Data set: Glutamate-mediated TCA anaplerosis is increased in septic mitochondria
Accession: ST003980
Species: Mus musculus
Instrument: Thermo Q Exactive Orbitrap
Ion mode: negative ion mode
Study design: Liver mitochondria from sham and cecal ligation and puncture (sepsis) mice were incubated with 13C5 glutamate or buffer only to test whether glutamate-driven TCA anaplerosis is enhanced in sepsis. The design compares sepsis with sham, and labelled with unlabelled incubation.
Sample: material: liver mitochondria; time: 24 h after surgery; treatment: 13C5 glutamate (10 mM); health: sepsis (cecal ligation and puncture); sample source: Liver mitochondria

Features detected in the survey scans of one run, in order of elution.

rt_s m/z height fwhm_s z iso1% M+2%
1997 698.513 2.3e5 81 - - -
1998 772.520 8.9e5 22 - - -
1998 277.880 6.4e5 4 - - -
1998 280.597 5.8e5 3 - - -
1998 653.406 5.3e5 14 - - -
1998 746.512 3.4e5 89 - - -
1998 740.523 2.6e5 71 1 66 -
1998 798.563 5.1e6 9 1 45 14
1998 70.393 1.1e6 7 - - -
1998 280.229 9.8e5 5 - - -
1998 214.071 9.7e5 412 - - -
1998 786.527 6.2e5 41 - - -
1998 70.504 4.1e5 6 - - -
1998 280.226 3.9e5 5 - - -
1998 280.249 2.8e5 6 - - -
1998 695.485 2.3e5 52 - - -
1999 280.245 1.0e6 6 - - -
1999 981.793 5.0e5 10 1 79 28
1999 766.538 3.9e5 94 1 63 -
1999 295.229 3.8e5 7 - - -
1999 720.497 2.2e5 74 - - -
1999 581.456 4.9e6 9 1 36 8
1999 811.530 5.9e5 46 1 26 18
1999 280.600 4.0e5 5 - - -
1999 277.877 4.0e5 2 - - -
1999 847.565 3.9e5 9 - - -
1999 315.210 3.5e5 9 - - -
1999 765.526 2.7e5 73 - - -
1999 438.360 2.6e5 13 - - -
1999 773.521 2.6e5 16 - - -
1999 789.611 2.4e5 61 - - -
1999 98.025 2.3e5 5 - - -
2000 110.976 3.6e6 13 - - -
2000 725.593 3.2e6 11 1 46 10
2000 611.509 2.7e6 11 1 39 8
2000 771.516 2.1e6 24 - - -
2000 625.524 1.6e6 12 - - -
2000 1036.785 7.4e5 8 1 64 -
2000 364.211 4.7e5 10 1 27 -
2000 683.547 3.3e5 10 1 61 -
2000 279.869 2.4e5 5 - - -
2000 563.506 2.3e5 6 - - -
2000 278.602 2.2e5 4 - - -
2000 655.422 2.3e6 8 1 47 -
2000 279.221 1.0e6 9 - - -
2001 279.248 7.7e5 9 - - -
2001 279.216 5.7e5 7 - - -
2001 347.221 4.6e5 13 - - -
2001 279.253 4.5e5 8 - - -
2002 279.243 2.9e6 8 - - -
2002 626.527 7.2e5 11 - - -
2002 282.241 6.4e5 7 - - -
2002 935.655 5.9e5 7 1 68 27
2002 848.578 4.1e5 13 - - -
2002 657.429 3.7e5 6 - - -
2003 824.579 1.3e6 35 1 53 -
2003 677.620 1.0e6 8 1 43 11
2003 795.516 6.7e5 26 - - -
2003 279.227 3.5e6 5 - - -
2003 333.206 2.9e5 17 - - -
2004 457.402 1.3e6 20 1 31 -
2004 112.052 4.0e5 181 - - -
2004 433.358 2.4e5 10 - - -
2005 443.241 4.9e5 15 - - -
2006 915.525 2.1e6 6 1 58 18
2006 577.358 2.8e5 9 - - -
2007 671.268 2.6e5 9 1 35 35
2007 698.286 4.1e5 9 1 32 -
2007 796.519 3.6e5 22 - - -
2007 77.260 2.9e5 8 - - -
2007 681.296 2.8e5 8 - - -
2008 526.460 3.4e5 12 1 37 -
2008 355.297 2.2e6 9 1 21 -
2008 443.387 5.0e5 12 1 28 -
2009 596.575 7.8e5 20 - - -
2009 681.510 6.2e5 7 1 49 17
2010 605.367 1.5e6 32 1 19 -
2010 762.584 8.8e5 182 - - -
2011 844.604 1.1e6 191 - - -
2011 529.464 4.7e5 37 - - -
2011 711.307 2.3e5 8 - - -
2011 461.292 5.1e6 8 1 29 5
2011 309.223 6.3e5 8 1 27 -
2011 415.250 4.2e5 8 1 24 -
2011 437.248 3.2e5 8 1 33 33
2011 299.271 2.4e5 13 - - -
2012 604.363 4.3e6 33 - - -
2012 159.103 4.1e6 68 - - -
2012 345.284 2.1e6 30 - - -
2012 445.355 1.5e6 26 - - -
2012 597.578 3.2e5 20 - - -
2012 401.292 2.6e5 10 - - -
2012 605.465 2.2e5 32 - - -
2013 554.348 1.2e6 38 - - -
2013 845.607 5.8e5 198 - - -
2015 205.160 1.5e6 41 - - -
2015 346.287 3.8e5 9 - - -
2016 446.359 3.2e5 25 - - -
2017 555.351 3.8e5 34 - - -
2017 285.223 3.5e5 8 1 21 -
2017 437.292 2.4e6 8 1 25 3
2018 346.287 3.6e5 3 - - -
2018 528.476 2.2e5 27 - - -
2020 405.305 3.1e6 39 - - -
2020 158.119 6.3e5 39 - - -
2020 455.423 4.2e5 10 - - -
2020 346.287 4.0e5 9 - - -
2020 298.276 3.3e5 8 1 24 -
2020 332.272 3.2e5 30 - - -
2020 358.297 2.4e5 9 1 35 -
2020 800.579 2.4e5 28 - - -
2021 349.237 3.2e5 13 - - -
2022 406.309 6.9e5 37 - - -
2022 389.247 6.0e5 9 1 25 35
2022 405.224 2.4e5 9 1 33 -
2024 399.277 3.3e5 9 1 25 -
2025 480.311 7.4e5 50 - - -
2025 865.499 2.5e5 20 - - -
2026 331.268 1.7e6 33 - - -
2028 491.361 2.4e5 30 1 29 -
2029 214.182 1.6e6 43 - - -
2031 478.296 1.3e6 27 1 26 -
2033 459.328 2.4e5 21 - - -
2036 417.266 2.4e5 9 1 38 -
2036 439.264 4.1e5 12 1 30 31
2037 463.308 3.2e6 11 1 30 -
2038 506.327 2.9e5 22 1 24 -
2039 582.370 2.5e5 22 - - -
2041 301.218 2.7e5 16 1 27 -
2042 452.280 2.0e6 22 1 23 3
2042 662.366 3.7e5 26 - - -
2042 580.364 4.2e6 23 1 32 -
2042 337.237 3.4e5 30 - - -
2043 283.265 4.3e6 4 - - -
2044 365.268 6.8e5 16 - - -
2045 526.461 2.5e5 15 - - -
2046 246.982 4.8e5 17 - - -
2046 275.011 3.1e5 16 - - -
2046 534.283 2.5e5 19 - - -
2046 113.022 1.6e6 30 - - -
2046 181.010 7.8e5 26 - - -
2046 99.007 3.8e5 28 - - -
2046 357.014 2.4e5 16 - - -
2047 317.021 9.7e5 16 - - -
2047 277.029 8.3e5 22 - - -
2047 185.044 5.7e5 26 - - -
2047 282.949 4.0e5 16 - - -
2047 235.018 3.7e5 18 - - -
2047 157.012 3.0e5 14 - - -
2047 328.985 2.9e5 16 - - -
2047 447.272 2.7e5 14 1 28 -
2047 329.249 2.1e6 17 1 22 3
2047 96.960 1.4e6 48 - - -
2047 200.946 3.8e5 29 - - -
2047 141.014 2.9e5 6 - - -
2047 323.110 2.3e5 29 - - -
2048 241.107 1.1e6 31 - - -
2048 411.253 3.6e5 13 1 26 -
2048 248.998 2.2e5 15 - - -
2049 373.048 3.8e5 18 - - -
2049 169.049 1.4e6 34 - - -
2049 303.006 1.0e6 17 1 7 -
2049 399.025 5.5e5 13 - - -
2049 342.998 2.7e5 15 - - -
2049 364.952 2.3e5 17 - - -
2050 469.009 5.3e5 15 1 16 12
2050 443.015 2.4e5 15 - - -
2051 263.013 2.0e6 26 - - -
2051 331.001 6.0e5 19 - - -
2051 143.992 4.3e5 24 - - -
2051 551.012 3.7e5 24 1 18 -
2051 385.009 1.3e6 16 1 10 -
2051 413.004 4.9e5 31 - - -
2052 359.032 7.3e5 20 - - -
2052 467.013 6.5e5 15 1 13 -
2052 549.016 2.8e5 13 - - -
2052 583.024 2.5e5 15 - - -
2053 441.036 5.1e5 20 - - -
2053 116.973 4.3e5 48 - - -
2053 525.018 3.3e5 15 1 16 15
2053 410.989 2.6e5 17 - - -
2053 345.016 4.9e6 26 1 10 10
2053 141.014 3.4e5 7 - - -
2053 251.052 3.3e5 37 - - -
2053 691.018 2.4e5 17 1 23 -
2054 495.008 3.7e5 29 1 12 -
2054 455.052 3.1e5 16 - - -
2054 427.020 4.4e6 26 - - -
2054 567.029 9.0e5 22 - - -
2054 415.059 8.0e5 28 - - -
2054 523.039 2.9e5 18 1 18 -
2054 747.028 2.7e5 16 - - -
2054 665.026 2.7e5 13 - - -
2054 633.015 2.7e5 21 - - -
2054 607.021 2.4e5 18 - - -
2055 829.029 2.5e5 16 1 25 -
2056 591.026 1.4e6 22 1 17 -
2056 649.031 8.8e5 21 1 21 6
2056 577.011 2.2e5 25 - - -
2057 509.024 2.4e6 24 1 14 48
